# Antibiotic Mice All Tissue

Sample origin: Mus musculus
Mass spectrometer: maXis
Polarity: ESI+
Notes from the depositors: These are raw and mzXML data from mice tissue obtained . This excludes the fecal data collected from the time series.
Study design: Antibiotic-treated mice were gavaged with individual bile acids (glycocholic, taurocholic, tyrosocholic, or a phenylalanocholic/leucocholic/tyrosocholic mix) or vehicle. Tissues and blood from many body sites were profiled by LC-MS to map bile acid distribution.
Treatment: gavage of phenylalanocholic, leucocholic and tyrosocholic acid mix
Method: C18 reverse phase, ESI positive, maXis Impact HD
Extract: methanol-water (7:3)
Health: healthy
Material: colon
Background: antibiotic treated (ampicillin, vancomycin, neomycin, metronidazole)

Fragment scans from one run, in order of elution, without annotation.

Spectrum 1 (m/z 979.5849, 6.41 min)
Strong [>15%] | 478.2902	482.3217	483.3369	502.2957	504.3030
Weak [<15%] | 86.0981	104.1071	184.0756	337.2776	361.2693	464.3160	479.2990	484.3088	500.2659

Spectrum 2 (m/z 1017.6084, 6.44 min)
Strong [>15%] | 184.0714	520.3401	521.3424
Weak [<15%] | 104.1079	494.3165	496.3357	520.2545	522.3472	523.3442	542.2480	542.3188	543.3152	544.3365	566.3237

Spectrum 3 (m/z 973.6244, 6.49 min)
Strong [>15%] | 520.3387	521.3433
Weak [<15%] | 104.1070	184.0724	313.2733	522.3489

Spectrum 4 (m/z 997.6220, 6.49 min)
Strong [>15%] | 104.1080	184.0711	520.3419	521.3386	542.3209	543.3232	544.3368
Weak [<15%] | 105.1149	313.2720	476.2676	483.2534	544.2722	545.3450	546.2884

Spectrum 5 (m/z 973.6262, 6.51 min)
Strong [>15%] | 520.3404	521.3424
Weak [<15%] | 104.1079	184.0766	213.0858	313.2746	476.2621	502.3306	522.3305	542.3293	546.3182

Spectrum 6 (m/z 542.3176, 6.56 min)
Strong [>15%] | 104.1082	155.0126	184.0743	483.2503
Weak [<15%] | 98.9846	124.9999	146.9829	147.9887	173.0113	184.0509	185.0734	358.2979	483.2160	484.2506

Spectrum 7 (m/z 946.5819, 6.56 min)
Strong [>15%] | 184.0738	462.2971	496.3397
Weak [<15%] | 185.0784	247.2415	290.2907	313.2670	444.2922	463.2999	494.3296	497.3412

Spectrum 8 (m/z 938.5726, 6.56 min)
Strong [>15%] | 313.2731	436.2863	454.2932	455.2983
Weak [<15%] | 282.2839	314.2786	393.2415	436.2216	437.2881	454.2094	476.2811	477.2876	484.2809	518.3240

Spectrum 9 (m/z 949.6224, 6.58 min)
Strong [>15%] | 184.0733	496.3391	497.3418
Weak [<15%] | 185.0766	498.3443

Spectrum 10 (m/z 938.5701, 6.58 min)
Strong [>15%] | 313.2721	314.2765	436.2811	454.2911	455.2917
Weak [<15%] | 184.0733	216.0679	393.2366	437.2838	456.3004	476.2746

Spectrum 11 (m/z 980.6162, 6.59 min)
Strong [>15%] | 184.0736	313.2740	454.2919	496.3388	497.3443
Weak [<15%] | 185.0778	314.2756	339.2885	436.2812	437.2828	455.2971	498.3477	518.3171	524.2935

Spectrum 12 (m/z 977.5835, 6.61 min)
Strong [>15%] | 184.0733	313.2750	454.2910	455.2969	496.3385
Weak [<15%] | 185.0726	314.2765	436.2808	437.2927	497.3403	518.3205	520.3442	521.3416	524.3011

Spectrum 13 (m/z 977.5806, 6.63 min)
Strong [>15%] | 184.0703	313.2706	436.2845	454.2911	455.3004	496.3392	497.3383
Weak [<15%] | 104.1004	185.0735	339.2805	454.2081	478.3245	498.3416	520.3253

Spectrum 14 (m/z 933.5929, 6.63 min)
Strong [>15%] | 313.2755	339.2897	340.2938	454.2947	476.2738	480.3098
Weak [<15%] | 278.2818	314.2707	341.2974	393.2445	433.2216	436.2897	455.2996	481.3043

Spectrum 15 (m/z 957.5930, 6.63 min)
Strong [>15%] | 184.0725	339.2914	340.2936	476.2846	480.3137	502.2919	504.3148	508.3472
Weak [<15%] | 363.2871	477.2740	481.3075	496.3381	503.3203	507.2584

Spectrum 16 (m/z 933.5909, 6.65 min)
Strong [>15%] | 313.2744	339.2843	340.2834	454.2914	480.2832
Weak [<15%] | 115.9650	308.2927	314.2635	436.2837	451.2836	455.2906	480.3250	481.3183	482.3048

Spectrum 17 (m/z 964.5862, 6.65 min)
Strong [>15%] | 339.2864	340.2939
Weak [<15%] | 184.0844	313.2782	341.2951	454.2857	468.3033	480.2989	481.3069	482.3205	496.3503	497.3459	509.3416	518.3165

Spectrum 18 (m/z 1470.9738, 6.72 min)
Strong [>15%] | 496.3386	991.6689	992.6727
Weak [<15%] | 497.3397	993.6786	994.6783

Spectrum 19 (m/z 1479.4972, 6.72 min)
Strong [>15%] | 496.3403	991.6729	992.6720	993.6718
Weak [<15%] | 184.0666	497.3521	522.3417	991.4456	994.6655	994.7045	1002.6393	1013.6690	1016.6780	1348.5581

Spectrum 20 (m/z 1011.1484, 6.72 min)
Strong [>15%] | 496.3390	497.3406	518.3187	519.3210
Weak [<15%] | 104.1062	184.0741	496.2468	498.3414	520.3294	523.3587

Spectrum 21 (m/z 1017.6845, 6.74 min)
Strong [>15%] | 184.0735	496.3382	497.3415	518.3221	522.3546	523.3573	1017.6849
Weak [<15%] | 104.1067	478.3302	498.3442	519.3224	520.3301	524.3584	1014.6578

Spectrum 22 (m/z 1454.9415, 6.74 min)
Strong [>15%] | 496.3371	497.3401	975.6372
Weak [<15%] | 498.3491	976.6434	977.6324	991.6672

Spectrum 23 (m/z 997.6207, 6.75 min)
Strong [>15%] | 104.1072	184.0730	496.3389	497.3406	498.3410	518.3185	519.3289	522.3535
Weak [<15%] | 459.2457	499.3466	520.3292	523.3572	993.6851	994.6868

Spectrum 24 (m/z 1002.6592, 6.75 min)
Strong [>15%] | 184.0737	522.3532	523.3572
Weak [<15%] | 496.3405	518.3130	519.3297	522.2826	524.3623

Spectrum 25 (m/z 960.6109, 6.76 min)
Strong [>15%] | 339.2887	462.2968	480.3072	481.3099
Weak [<15%] | 184.0731	340.2926	419.2548	463.2990	482.3138	522.3528	523.3563

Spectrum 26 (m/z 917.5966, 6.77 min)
Strong [>15%] | 339.2887	438.2972	462.2984	480.3066	481.3109
Weak [<15%] | 216.0641	266.2874	284.2924	340.2921	419.2540	439.3009	440.3063	463.3017	482.3112

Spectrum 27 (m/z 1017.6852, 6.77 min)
Strong [>15%] | 184.0728	496.3383	497.3423	522.3549	523.3597	1017.6920
Weak [<15%] | 86.0929	104.1080	185.0742	480.3053	498.3379	518.3244	534.3478	540.3552

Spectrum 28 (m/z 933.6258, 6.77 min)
Strong [>15%] | 496.3367	497.3380
Weak [<15%] | 104.1061	184.0725	498.3445

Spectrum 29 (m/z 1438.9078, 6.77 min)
Strong [>15%] | 480.3091	481.3140	496.3387	522.3539
Weak [<15%] | 184.0711	438.2867	462.2929	482.3097	497.3452	498.3420	523.3630	917.6101	959.6167	960.6207

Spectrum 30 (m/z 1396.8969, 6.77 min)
Strong [>15%] | 480.3085	481.3055	496.3387	522.3580	917.5940	959.6020	960.6075
Weak [<15%] | 438.2994	480.2140	497.3354	918.6028	919.6006	919.6372	961.6306

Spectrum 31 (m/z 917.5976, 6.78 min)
Strong [>15%] | 339.2885	438.2964	462.2968	480.3075	481.3095
Weak [<15%] | 216.0632	266.2836	308.2953	340.2910	419.2497	420.2870	439.2986	463.2977	482.3164

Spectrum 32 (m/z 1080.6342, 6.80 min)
Strong [>15%] | 339.2889	462.2995	480.3079	481.3086
Weak [<15%] | 340.2928	419.2621	463.3023	480.2351	482.3190	518.3203

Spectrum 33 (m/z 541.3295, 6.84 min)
Strong [>15%] | 104.1074	485.2645
Weak [<15%] | 146.9840	339.2907	486.2662	504.3474

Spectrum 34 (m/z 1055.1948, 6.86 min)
Strong [>15%] | 522.3530	523.3623	544.3363	1043.6967
Weak [<15%] | 104.1077	524.3593	545.3481	1044.7014	1044.7474	1045.6973	1046.7201

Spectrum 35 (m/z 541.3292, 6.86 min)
Strong [>15%] | 104.1067	485.2635
Weak [<15%] | 146.9820	339.2921	486.2645

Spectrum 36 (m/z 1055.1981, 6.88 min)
Strong [>15%] | 522.3536	523.3608	544.3340	545.3371	1043.7042	1044.7173
Weak [<15%] | 504.3510	523.2643	546.3411	1043.5463	1045.6838	1051.7164	1052.7316

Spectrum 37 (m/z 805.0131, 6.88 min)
Strong [>15%] | 104.1063	544.3397	545.3361
Weak [<15%] | 184.0664	480.3517	485.2649	486.2583	522.3588	546.2115	546.3528	802.5023

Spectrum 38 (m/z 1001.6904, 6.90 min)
Strong [>15%] | 480.3451	481.3490	482.3588	522.3558	523.3598	1001.6905
Weak [<15%] | 104.1082	184.0742	496.3417	524.3575	544.3369

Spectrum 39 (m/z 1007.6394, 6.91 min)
Strong [>15%] | 104.1051	480.3425	481.3482	482.3582	503.3256	522.3525	523.3655	544.3373	545.3462	548.2973
Weak [<15%] | 184.0702	483.3598	485.2656	502.3248

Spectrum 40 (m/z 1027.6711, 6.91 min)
Strong [>15%] | 522.3551	523.3547
Weak [<15%] | 104.1059	184.0714	341.3058	464.3110	502.3305	504.3419	510.3660	544.3314	545.3342	546.3603	548.3635	1023.6893

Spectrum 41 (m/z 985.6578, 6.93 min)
Strong [>15%] | 464.3116	522.3530	523.3570
Weak [<15%] | 104.1065	184.0740	341.3017	480.3458	522.2417	524.3605

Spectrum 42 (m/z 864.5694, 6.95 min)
Strong [>15%] | 104.1069	485.2637	544.3338	545.3364
Weak [<15%] | 459.2510	485.1921	486.2678	518.3181	546.3477

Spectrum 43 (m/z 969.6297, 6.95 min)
Strong [>15%] | 365.3027	464.3088	488.3176	506.3211	507.3339
Weak [<15%] | 366.3039	465.3228	486.2812	488.2672	489.3198	506.2753	508.2632	510.3505	522.3433

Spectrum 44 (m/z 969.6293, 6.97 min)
Strong [>15%] | 365.3062	464.3129	488.3076	506.3252	507.3232	510.3508
Weak [<15%] | 184.0745	365.1869	366.3085	445.2719	465.3178	466.3190	502.3195	508.2806

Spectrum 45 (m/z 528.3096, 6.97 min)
Strong [>15%] | 98.9841	155.0103	341.3041	342.3097
Weak [<15%] | 95.0840	106.0468	109.0976	173.0190	195.0035	308.2964	354.2999	365.3053	485.2611	486.2670

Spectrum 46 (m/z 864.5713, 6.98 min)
Strong [>15%] | 104.1096	485.2594	518.3336	544.3383	545.3401
Weak [<15%] | 106.0541	106.1171	459.2528	464.3195	486.2729	519.3170	544.2826	587.2017	594.7775

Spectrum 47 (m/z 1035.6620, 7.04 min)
Strong [>15%] | 508.3707	510.3549	511.3585
Weak [<15%] | 104.1070	184.0754	341.3051	506.3523	507.3634	509.3761	510.2909	512.3690	548.3685

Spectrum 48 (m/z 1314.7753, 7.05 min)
Strong [>15%] | 510.3583	526.3152	527.3143	548.3700	1051.6216	1052.6179
Weak [<15%] | 506.3681	508.3730	522.3617	528.3143	529.3290	548.3022	549.3782	1053.6334

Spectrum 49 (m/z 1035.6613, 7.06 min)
Strong [>15%] | 506.3581	507.3633	510.3550	511.3606
Weak [<15%] | 104.1094	184.0738	341.3029	508.3779	509.3759	510.2866	511.2739	526.3074	530.3397	548.3597

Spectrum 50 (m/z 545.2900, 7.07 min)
Strong [>15%] | 104.1068	184.0731
Weak [<15%] | 207.9974	258.1115	461.2609	530.3553

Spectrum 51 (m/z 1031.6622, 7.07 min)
Strong [>15%] | 341.3069	506.3636	507.3687	508.3729	510.3550	548.2866
Weak [<15%] | 104.1050	184.0648	365.3041	526.3237	548.3777	549.2927	570.3573	571.3333

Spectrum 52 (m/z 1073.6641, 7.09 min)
Strong [>15%] | 548.2931	548.3726	549.3737
Weak [<15%] | 184.0782	462.2623	544.3376	549.2986	550.3085	550.3848

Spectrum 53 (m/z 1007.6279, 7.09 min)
Strong [>15%] | 341.3038	342.3091	482.3235
Weak [<15%] | 342.2558	343.3074	421.2693	483.2877	483.3247	526.3107	548.3746

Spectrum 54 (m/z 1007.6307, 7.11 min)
Strong [>15%] | 341.3040	342.3080	482.3224
Weak [<15%] | 480.3072	483.3219	526.3152

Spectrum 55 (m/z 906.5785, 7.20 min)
Strong [>15%] | 341.3071	342.3130	421.2638	464.3170	482.3254	483.3313
Weak [<15%] | 184.0748	310.3205	311.3127	339.2893	342.2505	465.3124	465.3355	843.5405

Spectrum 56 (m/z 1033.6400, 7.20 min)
Strong [>15%] | 341.3046	482.3242	483.3247	504.3041
Weak [<15%] | 106.0519	342.3123	464.3064	465.3039	548.2938	548.3508	548.3808	550.3701	554.3418	556.3479

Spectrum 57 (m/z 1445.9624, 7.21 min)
Strong [>15%] | 482.3235	483.3278
Weak [<15%] | 464.3060	484.3290	963.6454	964.6393

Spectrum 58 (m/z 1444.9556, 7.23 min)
Strong [>15%] | 482.3253	483.3297	963.6454	964.6489	965.6446
Weak [<15%] | 464.3335	963.4634	964.5398	966.6573	1444.9636

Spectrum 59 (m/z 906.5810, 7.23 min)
Strong [>15%] | 341.3039	342.3077	464.3126	482.3263	483.3190
Weak [<15%] | 197.1557	198.0551	216.0629	310.3097	343.3241	421.2675	464.2629	465.3234	484.3297

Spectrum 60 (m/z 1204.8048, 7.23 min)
Strong [>15%] | 482.3240	483.3269	963.6399	964.6572
Weak [<15%] | 341.2941	464.2465	484.3224	504.3237	965.6644

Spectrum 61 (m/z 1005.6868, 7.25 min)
Strong [>15%] | 184.0731	482.3241	524.3689	525.3723
Weak [<15%] | 185.0749	341.3024	483.3227	522.3480	526.2894	526.3735

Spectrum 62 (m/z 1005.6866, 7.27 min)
Strong [>15%] | 184.0731	524.3723	525.3774
Weak [<15%] | 185.0740	482.3286	504.3097	522.3544	526.2945	526.3810

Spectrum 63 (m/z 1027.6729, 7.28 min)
Strong [>15%] | 184.0769	487.2804	546.3537	547.3634
Weak [<15%] | 184.0588	482.3293	488.2789	524.3734	525.3849	544.3254	547.2906	548.2966	548.3542	596.3801

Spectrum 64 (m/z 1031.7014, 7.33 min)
Strong [>15%] | 524.3696	525.3765
Weak [<15%] | 104.1001	184.0256	184.0746	189.1154	198.0459	367.3179	509.3517	526.3827	546.3565	547.3617	552.2933	646.3000

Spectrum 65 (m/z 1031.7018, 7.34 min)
Strong [>15%] | 104.1063	524.3713	525.3730	546.3515
Weak [<15%] | 184.0705	508.3458	524.2917	526.3758	547.3569

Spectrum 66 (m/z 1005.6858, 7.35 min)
Strong [>15%] | 524.3723	525.3710	546.3448
Weak [<15%] | 104.1063	184.0678	344.3044	355.3071	417.3383	487.2834	496.3293	508.3700	524.2972	547.3563	684.6555

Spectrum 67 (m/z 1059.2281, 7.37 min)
Strong [>15%] | 524.3690	525.3710	546.3505	1047.7297	1048.7462
Weak [<15%] | 104.1044	482.3144	524.1660	524.3020	538.3779	547.3551	548.3512	627.4766	1049.7286

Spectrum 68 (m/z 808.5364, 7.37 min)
Strong [>15%] | 104.1065	184.0724	546.3492	547.3557
Weak [<15%] | 105.1128	327.2762	487.2823	524.3699	548.3593	806.0296

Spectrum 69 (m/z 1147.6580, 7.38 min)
Strong [>15%] | 524.3690	525.3691
Weak [<15%] | 104.1095	184.0727	526.3734	546.3553	547.3618

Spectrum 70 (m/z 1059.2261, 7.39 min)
Strong [>15%] | 524.3697	525.3770	546.3500	1047.7285	1048.7413
Weak [<15%] | 104.1077	522.3693	524.2777	526.3683	547.3535	548.3562	550.3798	1049.7351

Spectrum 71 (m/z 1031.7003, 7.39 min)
Strong [>15%] | 524.3717	525.3777
Weak [<15%] | 104.1072	184.0724	185.0706	524.2974	526.3669	546.3507

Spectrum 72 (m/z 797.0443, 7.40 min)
Strong [>15%] | 104.1069	184.0732	524.3704	525.3760	546.3492	547.3547
Weak [<15%] | 487.2768	526.3759	548.3575	627.4717

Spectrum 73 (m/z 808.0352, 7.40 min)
Strong [>15%] | 104.1069	546.3500	547.3580
Weak [<15%] | 184.0715	487.2757	488.2877	489.2761	524.3771	548.3544

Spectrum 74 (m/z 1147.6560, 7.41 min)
Strong [>15%] | 524.3694	525.3752
Weak [<15%] | 104.1065	184.0726	524.1436	524.2637	526.3727	546.3529

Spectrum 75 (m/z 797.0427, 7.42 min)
Strong [>15%] | 524.3688	525.3683	546.3525	547.3557
Weak [<15%] | 104.1065	184.0732	487.2732	547.3149	548.3518

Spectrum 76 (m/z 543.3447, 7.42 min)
Strong [>15%] | 104.1080	487.2795
Weak [<15%] | 86.0967	146.9822	341.3041	488.2801

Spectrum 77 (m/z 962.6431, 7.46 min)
Strong [>15%] | 104.1071	184.0731	524.3763	525.3680	546.3586
Weak [<15%] | 341.2993	378.1531	496.3315	507.3772	525.3177	526.3752	547.3475

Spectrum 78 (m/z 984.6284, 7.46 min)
Strong [>15%] | 104.1079	487.2797	524.3775	546.3528	547.3502
Weak [<15%] | 184.0669	229.1566	461.2358	466.3306	487.2457	510.2907	525.3862	550.3860	881.1687

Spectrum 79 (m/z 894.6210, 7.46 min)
Strong [>15%] | 104.1084	487.2709	546.3518	547.3540
Weak [<15%] | 164.9961	226.0133	346.0082	548.3551

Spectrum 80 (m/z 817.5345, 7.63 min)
Strong [>15%] | 113.0004	169.0260	409.2693	411.2848
Weak [<15%] | 98.1012	170.0233	184.0725	185.0774	186.0729	297.2800	431.2594	453.2435	675.1645

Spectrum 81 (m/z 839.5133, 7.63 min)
Strong [>15%] | 431.2498	432.2595	433.2736
Weak [<15%] | 184.0774	433.1682	463.2138	500.1888	511.1995	573.2394	600.0242

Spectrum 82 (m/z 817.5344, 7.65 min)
Strong [>15%] | 169.0262	184.0741	409.2661
Weak [<15%] | 97.1031	109.1004	111.1168	113.0016	123.1145	139.0171	139.1560	170.0282	297.2758	299.2905	411.2866

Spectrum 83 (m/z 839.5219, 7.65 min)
Strong [>15%] | 431.2546	432.2588	433.2767
Weak [<15%] | 112.9988	169.0226	191.0034	218.9134	292.9539	425.2650	434.2761	765.1030	780.4966

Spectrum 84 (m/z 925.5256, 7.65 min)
Strong [>15%] | 337.2731	338.2733
Weak [<15%] | 155.0090	229.0417	339.2946	431.2500	453.2161	459.2456	460.1762	518.3116	519.3138	561.3650	611.9420	922.0143

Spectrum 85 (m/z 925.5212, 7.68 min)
Strong [>15%] | 337.2718	338.2765
Weak [<15%] | 106.0559	127.0039	183.0390	309.0210	339.2742	341.3042	431.2566	453.2399	459.2549	498.2579	518.3298	520.2958

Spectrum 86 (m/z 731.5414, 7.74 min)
Strong [>15%] | 184.0738	377.2671	378.2711
Weak [<15%] | 146.9803	193.0976	353.0923	379.2711	401.2587	665.1516

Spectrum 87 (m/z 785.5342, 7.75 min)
Strong [>15%] | 184.0748	431.2556	433.2738
Weak [<15%] | 112.9973	125.9992	146.9836	169.0284	184.0072	191.0082	338.2669	352.9070	402.2462	402.2728	431.3198

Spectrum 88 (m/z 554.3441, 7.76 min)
Strong [>15%] | 98.9844	155.0136	184.0714	369.3383	370.3357
Weak [<15%] | 85.1020	86.0725	95.0883	124.9378	173.0137	195.2084	336.3246	382.3341	383.3342

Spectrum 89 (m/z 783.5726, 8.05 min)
Strong [>15%] | 184.0727	403.2811
Weak [<15%] | 404.2830

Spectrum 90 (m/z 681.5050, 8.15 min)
Strong [>15%] | 351.2296	353.2655	354.2703
Weak [<15%] | 352.2343

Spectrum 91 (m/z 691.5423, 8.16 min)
Strong [>15%] | 363.2882	364.2908
Weak [<15%] | 95.0828	162.8955	184.0757	241.0187	353.2634	363.2038	363.2372	379.2612
